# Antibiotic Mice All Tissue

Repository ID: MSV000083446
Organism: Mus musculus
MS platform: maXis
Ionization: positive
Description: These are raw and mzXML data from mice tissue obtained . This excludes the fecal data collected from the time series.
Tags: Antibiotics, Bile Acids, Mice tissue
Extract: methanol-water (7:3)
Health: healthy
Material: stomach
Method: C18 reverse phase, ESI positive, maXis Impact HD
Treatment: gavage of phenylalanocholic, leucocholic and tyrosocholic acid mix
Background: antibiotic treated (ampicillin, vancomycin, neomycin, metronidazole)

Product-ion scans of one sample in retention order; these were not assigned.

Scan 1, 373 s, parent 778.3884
mz = np.array([104.1052,106.0639,122.0587,134.0578,140.0702,152.0663,153.0753,170.0790,184.0665,188.0872,206.1013,220.0341,294.0669,313.2691,314.2708,350.1422,454.2890,476.3044,514.2860,515.3019,532.2957,533.3003,534.2975,562.3101,563.3096,580.3226,581.3194,742.3621])
abundance = np.array([7,5,8,11,10,41,5,8,5,10,5,12,7,100,19,14,7,5,22,5,73,23,5,20,6,13,5,7])

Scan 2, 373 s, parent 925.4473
mz = np.array([104.1049,122.0589,152.0684,153.0768,188.0899,206.1026,220.0347,276.0597,294.0728,324.0786,438.2896,439.2921,454.3199,474.2873,476.3025,494.3161,516.3035,517.3061,518.3078,546.3135,547.3232,564.3245,565.3247,582.3210,601.3387,726.3748,744.3812,888.4036])
abundance = np.array([6,7,21,2,4,3,3,4,8,2,15,4,4,3,5,5,100,26,5,24,4,22,9,4,2,6,2,4])

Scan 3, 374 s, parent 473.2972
mz = np.array([104.1061,105.1055,129.1053,146.9792,147.9803,161.0564,184.0702,246.9845,415.2151,416.2197,417.2307,431.2017,471.1905])
abundance = np.array([60,7,4,4,4,4,8,4,51,6,100,7,5])

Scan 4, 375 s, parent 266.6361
mz = np.array([98.9852,104.1050,112.9897,118.9156,121.0979,124.9984,136.1134,136.9256,154.9328,162.9443,166.0598,167.0179,172.9495,180.9581,184.0724,185.0755,190.9561,198.9692,202.9578,205.9452,210.9646,214.9655,216.9728,228.9771,230.9982,238.0716,244.0157,258.0379])
abundance = np.array([6,38,23,14,7,14,7,13,20,21,8,5,11,28,100,9,13,12,7,6,11,6,27,21,6,5,7,13])

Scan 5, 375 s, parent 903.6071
mz = np.array([104.1054,452.3069,453.3112,454.3196,494.3162,903.6083])
abundance = np.array([6,100,24,11,2,7])

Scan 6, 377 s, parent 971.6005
mz = np.array([104.1056,184.0707,476.3133,494.2063,494.3196,495.3217,496.3189,516.2969])
abundance = np.array([9,11,4,2,100,26,4,4])

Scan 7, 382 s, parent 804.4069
mz = np.array([104.1084,106.0623,122.0608,140.0687,141.0728,152.0700,184.0684,185.0785,188.0855,206.0959,220.0378,339.2827,340.2891,341.2859,350.1396,436.2746,437.2866,480.3100,540.2955,541.3116,542.3014,558.2371,558.3138,559.3232,560.3069,588.3224,589.3345,606.3545])
abundance = np.array([9,8,11,18,8,27,32,8,16,14,16,78,34,10,12,12,7,9,18,15,8,11,100,27,16,18,8,13])

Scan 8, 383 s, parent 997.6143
mz = np.array([104.1065,184.0716,185.0768,478.2887,480.3388,481.3479,482.3188,483.3240,494.3218,502.3255,504.3047,520.3345,521.3411,522.3439,544.3357])
abundance = np.array([7,61,5,6,25,6,15,2,3,4,2,100,26,4,4])

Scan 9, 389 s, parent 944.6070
mz = np.array([104.1056,184.0713,502.3231,520.3342,521.3391,522.3413])
abundance = np.array([6,11,3,100,30,6])

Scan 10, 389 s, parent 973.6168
mz = np.array([104.1053,184.0704,502.3255,520.3350,521.3380,522.3394])
abundance = np.array([7,10,3,100,30,6])

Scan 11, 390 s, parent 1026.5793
mz = np.array([147.1163,155.0885,184.0743,282.2878,310.2227,311.2599,313.2706,314.2690,323.2975,436.2681,436.2918,452.2752,453.2889,454.2870,455.2924,468.3419,469.3503,520.3340,521.3355,522.2757,522.3558,544.3323,568.3489,569.3519,631.2219,694.1760])
abundance = np.array([2,3,5,2,2,3,100,30,2,2,3,9,3,38,8,7,4,38,14,2,3,2,2,3,2,2])

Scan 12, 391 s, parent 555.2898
mz = np.array([81.0350,81.0714,86.0918,96.0057,98.9825,104.1068,109.1006,110.0305,111.1174,123.1197,124.9966,125.1398,131.0845,137.1339,155.0091,159.1114,173.1320,184.0708,187.1499,239.2377,243.0246,243.1416,248.1124,287.0330,313.2706,314.2738,393.2387,401.2903])
abundance = np.array([4,5,3,4,16,16,12,4,5,3,3,6,4,3,100,3,3,30,3,6,3,3,4,3,14,8,3,4])

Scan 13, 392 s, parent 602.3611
mz = np.array([94.0641,106.0625,122.0584,123.0624,134.0598,140.0692,152.0694,170.0809,171.0815,188.0893,189.0945,202.0266,206.1022,220.0343,221.0415,250.0486,266.2793,276.0607,277.0648,306.0746,339.2860,438.2981,498.2935,516.3042,517.3116,518.3188,519.3311,546.3179])
abundance = np.array([3,8,39,3,8,18,30,11,2,100,11,3,14,40,5,2,7,31,3,2,3,3,3,33,11,4,3,4])

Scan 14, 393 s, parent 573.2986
mz = np.array([98.9837,109.1006,155.0086,173.0177,184.0708,185.0800,239.2324,261.0332,313.2131,313.2701,314.2747,315.2770,335.0735,475.2060])
abundance = np.array([7,2,20,5,33,4,7,4,3,100,18,4,2,2])

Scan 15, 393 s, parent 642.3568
mz = np.array([95.0855,106.0618,108.0420,109.1017,110.0583,122.0579,134.0561,140.0697,151.0738,152.0695,155.0073,170.0803,188.0887,189.0904,206.0985,220.0323,265.2480,276.0650,294.0658,339.2843,340.2901,540.3083,541.2971,558.3161,559.3071,588.3153,606.3387,642.3487])
abundance = np.array([3,7,4,4,4,21,8,12,5,45,4,16,66,5,15,15,4,3,6,100,32,17,9,31,7,5,6,4])

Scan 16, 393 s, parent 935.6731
mz = np.array([104.1051,181.0264,184.0690,466.3259,467.3293,468.3410,469.3442,470.3498,931.6458,932.6566,933.6604,935.6752])
abundance = np.array([14,2,2,100,41,72,20,4,5,5,12,4])

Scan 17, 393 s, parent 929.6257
mz = np.array([104.1056,466.3254,467.3280,468.3391,469.3432])
abundance = np.array([4,100,22,14,2])

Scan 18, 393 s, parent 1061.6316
mz = np.array([104.1050,152.0712,184.0739,188.0876,206.1018,438.2936,462.2907,466.3267,467.3284,496.3456,516.3046,517.3052,518.3144,520.3362,546.3233,547.3180,564.3251,565.3278,582.3384,583.3418,600.2534,600.3475,601.3477,602.3633])
abundance = np.array([3,4,3,3,6,4,4,100,14,2,32,12,3,2,4,2,25,7,9,6,3,84,23,4])

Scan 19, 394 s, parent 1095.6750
mz = np.array([184.0716,185.0733,496.2514,496.3349,497.3386,498.3420])
abundance = np.array([29,2,3,100,25,5])

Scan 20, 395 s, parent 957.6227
mz = np.array([104.1046,184.0713,185.0744,466.3236,467.3293,478.3247,494.3226,496.3352,497.3390,506.3515,518.3167,599.4341])
abundance = np.array([5,74,4,93,9,3,2,100,15,3,2,2])

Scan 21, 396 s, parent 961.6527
mz = np.array([104.1058,184.0716,185.0762,313.2711,314.2770,393.2400,436.2834,437.2857,454.2884,455.2924,466.3263,467.3282,468.3359,469.3457,478.3282,480.3416,496.3360,497.3378,498.3409,506.3582,507.3527,508.3423,509.3396,512.3749,518.3163,961.6555])
abundance = np.array([11,86,3,28,4,4,12,2,46,13,100,24,11,2,4,2,91,26,5,26,9,9,5,2,4,20])

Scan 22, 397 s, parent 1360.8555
mz = np.array([393.2243,436.2843,454.2911,455.2946,456.2954,496.3367,570.3481,907.5717,908.5818,909.5828,910.5117,910.5851,1360.8644])
abundance = np.array([2,3,100,19,5,2,3,95,44,14,2,3,5])

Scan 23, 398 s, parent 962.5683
mz = np.array([159.0899,184.0727,216.0597,313.2371,313.2737,314.2694,337.2666,339.2863,340.2838,393.2291,436.2798,437.2809,450.3122,454.2910,455.2423,455.2944,456.2956,466.3297,467.3338,480.3122,480.3439,496.3401,504.3393,504.3610,505.3432,506.3744,508.3326,516.3077])
abundance = np.array([5,12,6,5,65,16,6,16,5,6,30,6,7,100,4,25,8,8,5,5,6,5,6,8,17,4,7,5])

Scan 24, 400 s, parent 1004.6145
mz = np.array([104.1059,184.0719,478.3268,496.2719,496.3363,497.3429,498.3401,518.3182,519.3328,991.6600])
abundance = np.array([18,10,4,5,100,23,3,15,3,3])

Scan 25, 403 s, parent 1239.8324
mz = np.array([184.0699,496.2672,496.3375,497.3485,520.3361,991.4647,991.5418,991.6660,992.6703,993.0237,993.6705,994.6784,995.7125,1013.6260,1013.6728])
abundance = np.array([3,2,31,6,2,2,2,100,61,2,19,4,3,3,2])

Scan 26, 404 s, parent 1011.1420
mz = np.array([104.1066,184.0745,339.1471,339.2866,352.2775,422.3118,440.3066,480.2993,481.3138,482.3057,496.2684,496.3383,497.3420,518.3187,519.3116,520.3288,522.3088,522.3530,523.3582,534.3506,568.3289,570.3594,992.6705])
abundance = np.array([11,9,4,5,4,4,5,8,4,3,8,100,46,38,11,8,6,30,11,10,4,13,3])

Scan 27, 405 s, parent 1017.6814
mz = np.array([104.1055,184.0719,185.0748,478.3266,496.3371,497.3408,498.3421,504.3412,520.3408,522.3521,523.3564,524.3599,625.4517,1017.6813])
abundance = np.array([6,55,3,3,100,26,4,2,2,91,28,4,3,57])

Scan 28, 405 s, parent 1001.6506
mz = np.array([104.1058,184.0721,185.0750,339.2865,480.3053,496.3345,504.3397,520.3358,522.3519,523.3562,524.3612])
abundance = np.array([2,75,5,3,6,3,4,3,100,30,5])

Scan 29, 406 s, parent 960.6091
mz = np.array([184.0720,339.2869,340.2903,419.2562,438.2961,462.2958,463.2983,480.3058,481.3107,482.3126,520.3389,522.3524,523.3579,524.3571])
abundance = np.array([32,35,6,4,3,19,5,100,29,5,2,40,12,2])

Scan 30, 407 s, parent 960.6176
mz = np.array([104.1051,184.0718,185.0731,266.2831,339.2879,340.2937,420.2794,438.2926,439.2982,462.2940,480.3051,481.3071,504.3439,520.3363,521.3425,522.3522,523.3577,524.3602])
abundance = np.array([4,100,5,3,11,2,2,18,5,3,19,4,3,14,5,77,24,4])

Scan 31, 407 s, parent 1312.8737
mz = np.array([438.2954,439.2991,440.3021,875.5845,876.5890,877.5892])
abundance = np.array([100,23,4,18,9,2])

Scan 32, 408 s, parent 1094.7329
mz = np.array([438.2961,439.2992,440.3033,875.5869,876.5907,877.5958])
abundance = np.array([100,23,4,23,11,3])

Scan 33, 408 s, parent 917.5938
mz = np.array([104.1068,155.0051,184.0761,198.0508,216.0649,266.2810,284.2635,284.2923,339.2531,339.2870,340.2913,395.2537,419.2555,420.2812,438.1853,438.2958,439.2939,462.2993,463.3016,464.2969,478.3293,480.3121,481.3091,481.3465,482.3232,482.3584,483.3540,496.3448])
abundance = np.array([4,3,3,6,5,10,3,11,7,35,6,4,8,9,2,100,16,15,4,4,6,77,25,13,10,14,3,7])

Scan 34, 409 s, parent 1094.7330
mz = np.array([438.2956,439.2995,440.3011,875.5853,876.5875,877.5901])
abundance = np.array([100,24,4,16,8,3])

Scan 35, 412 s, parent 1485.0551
mz = np.array([480.3481,482.3579,483.3624,522.3610,523.3571,959.6817,960.6872,961.5944,961.6986,962.7101,963.7136,964.7060,965.7158,1001.6924,1002.5931,1002.6965,1003.7103,1004.6120,1004.7058,1005.7089,1006.7181,1043.7075,1044.7031,1045.7013,1481.0294,1482.0427,1483.0380,1485.0603])
abundance = np.array([14,10,3,7,3,27,15,6,45,22,28,9,3,100,4,57,80,3,45,14,3,13,12,3,10,18,48,28])

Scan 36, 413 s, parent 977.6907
mz = np.array([104.1065,105.1095,184.0733,443.2641,478.3271,480.3444,481.3485,482.3586,483.3607,494.3653,496.2624,496.3392,497.3416,498.3404,502.3261,503.3309,504.3413,510.3574,522.3556,599.4388,975.5703,975.6746,977.6848])
abundance = np.array([39,3,12,2,5,94,24,51,15,3,3,100,33,4,15,2,3,3,6,3,2,26,13])

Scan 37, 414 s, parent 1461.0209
mz = np.array([104.1149,480.3434,481.2814,481.3475,522.3451,959.6818,960.6151,960.6942,961.6838,962.6833,975.7200,989.7169,1001.5635,1001.7028,1002.7015,1003.7381,1004.7217,1459.2183,1461.0118])
abundance = np.array([5,19,4,5,4,100,6,39,17,10,5,5,3,28,14,4,8,4,8])

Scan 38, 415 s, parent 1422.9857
mz = np.array([480.3435,481.3477,496.3379,943.6433,959.6787,960.6823,961.6885,962.6959])
abundance = np.array([30,5,2,3,100,48,19,4])

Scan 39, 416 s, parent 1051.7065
mz = np.array([104.1065,184.0747,480.3450,481.3491,482.3581,554.3604,572.3715,573.3710,574.3817,583.4415,586.3867,675.4863,1051.7085])
abundance = np.array([11,8,100,30,14,3,93,27,7,3,2,2,22])

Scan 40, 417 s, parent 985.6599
mz = np.array([104.1072,184.0717,443.2526,480.3461,481.3521,482.3608,496.3451,497.3386,502.3259,503.3394,504.3439,505.3416,510.3557,520.3423,522.3533,523.3583,524.3610])
abundance = np.array([12,9,3,35,7,2,4,2,14,3,6,2,15,2,100,27,7])

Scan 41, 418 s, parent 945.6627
mz = np.array([104.1072,464.3112,465.3128,480.3429,481.3448,482.3579,483.3613])
abundance = np.array([5,9,2,100,30,18,5])

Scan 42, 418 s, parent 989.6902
mz = np.array([104.1078,184.0744,313.2743,443.2419,464.3070,480.3459,481.3427,482.3630,483.3610,494.3618,496.3387,497.3475,502.2825,502.3257,503.3247,504.3430,505.3512,506.3665,507.2708,510.3575,511.3640,512.3715,522.1614,522.2328,522.3594,523.3601,524.3626,525.3729])
abundance = np.array([23,17,7,3,2,88,21,22,4,3,29,4,5,25,12,12,4,3,5,36,13,4,3,3,100,55,9,3])

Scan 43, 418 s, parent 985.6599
mz = np.array([104.1063,184.0732,185.0767,313.2747,443.2667,466.3434,480.3427,481.3482,482.3663,496.3347,497.3412,502.3263,503.3322,504.3442,510.3578,520.3517,522.3548,523.2997,523.3586,524.3552,544.3436])
abundance = np.array([19,17,4,4,3,2,39,9,3,7,8,29,4,7,8,2,100,2,33,8,4])

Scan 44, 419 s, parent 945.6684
mz = np.array([104.1071,184.0737,438.2992,464.3145,480.3462,481.3489,482.3584,483.3655,496.3398])
abundance = np.array([4,3,2,8,100,25,19,4,6])

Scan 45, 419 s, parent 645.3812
mz = np.array([122.0587,124.0791,134.0629,140.0701,152.0696,170.0837,188.0916,189.0981,206.0981,220.0343,276.0647,294.0728,295.0804,341.3045,342.3093,343.3102,542.3245,543.3016,543.3323,560.3307,561.3406,572.3292,590.3523,608.3503])
abundance = np.array([13,2,3,12,14,5,48,9,12,9,4,9,3,100,25,2,11,2,3,22,7,2,3,3])

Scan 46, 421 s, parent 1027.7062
mz = np.array([104.1067,184.0733,480.3436,481.3482,482.3575,483.3583,494.3610,508.3760,509.3747,510.3591,520.3311,522.3550,530.3584,532.3449,548.3700,549.3755,550.3786,583.4446,1027.7043])
abundance = np.array([7,4,100,26,17,3,2,14,2,7,2,8,2,2,77,21,4,2,29])

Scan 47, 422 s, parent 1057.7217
mz = np.array([104.1075,184.0746,492.3422,506.3614,508.3735,509.3750,510.3546,511.3588,512.3618,530.3599,548.3691,549.3711,550.3766,562.3867,570.3567,613.4515,651.4644,1054.7445,1055.6288,1055.7347,1057.7201])
abundance = np.array([16,7,3,5,64,19,71,19,3,4,100,34,6,3,3,2,3,3,2,21,45])

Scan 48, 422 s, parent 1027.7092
mz = np.array([104.1071,184.0751,480.3453,481.3508,482.3588,483.3646,508.3821,509.3801,510.3528,522.3590,530.3611,548.3732,549.3739,550.3819,1027.7144])
abundance = np.array([9,6,100,27,18,2,6,2,4,5,4,83,25,4,35])

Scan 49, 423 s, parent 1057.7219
mz = np.array([104.1064,184.0740,453.3251,454.2901,454.3227,460.2833,480.3502,481.3689,506.3632,507.3621,508.3755,509.3863,510.3544,511.3524,512.3610,522.3663,530.3611,532.3392,544.3286,548.3729,549.3677,550.3884,570.3530,651.4837,1053.7380,1054.7476,1055.7419,1057.7301])
abundance = np.array([34,11,5,4,4,4,13,4,46,18,53,13,49,9,7,8,10,6,4,100,23,8,5,4,11,8,14,22])

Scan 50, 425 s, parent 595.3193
mz = np.array([88.0164,104.1049,110.0749,111.0938,114.0378,121.0998,131.0154,155.0778,156.0686,157.0770,158.0259,168.0412,174.0413,184.0278,184.0757,201.0693,202.0684,224.0679,225.0590,311.3140,446.3192,464.3128,465.3088,466.3300])
abundance = np.array([4,3,4,5,5,4,3,13,4,4,7,35,3,4,40,100,15,38,4,3,4,21,5,3])

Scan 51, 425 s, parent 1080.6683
mz = np.array([104.1075,141.0733,164.1469,184.0483,184.0729,216.0612,339.2916,341.2691,341.3058,342.3150,452.3216,480.2557,480.3449,481.2636,481.3499,482.2296,482.3259,483.2533,483.3234,497.3424,595.3257,607.4373,631.3972])
abundance = np.array([4,2,3,2,2,4,7,11,95,12,5,2,100,3,26,3,50,2,16,3,5,3,3])
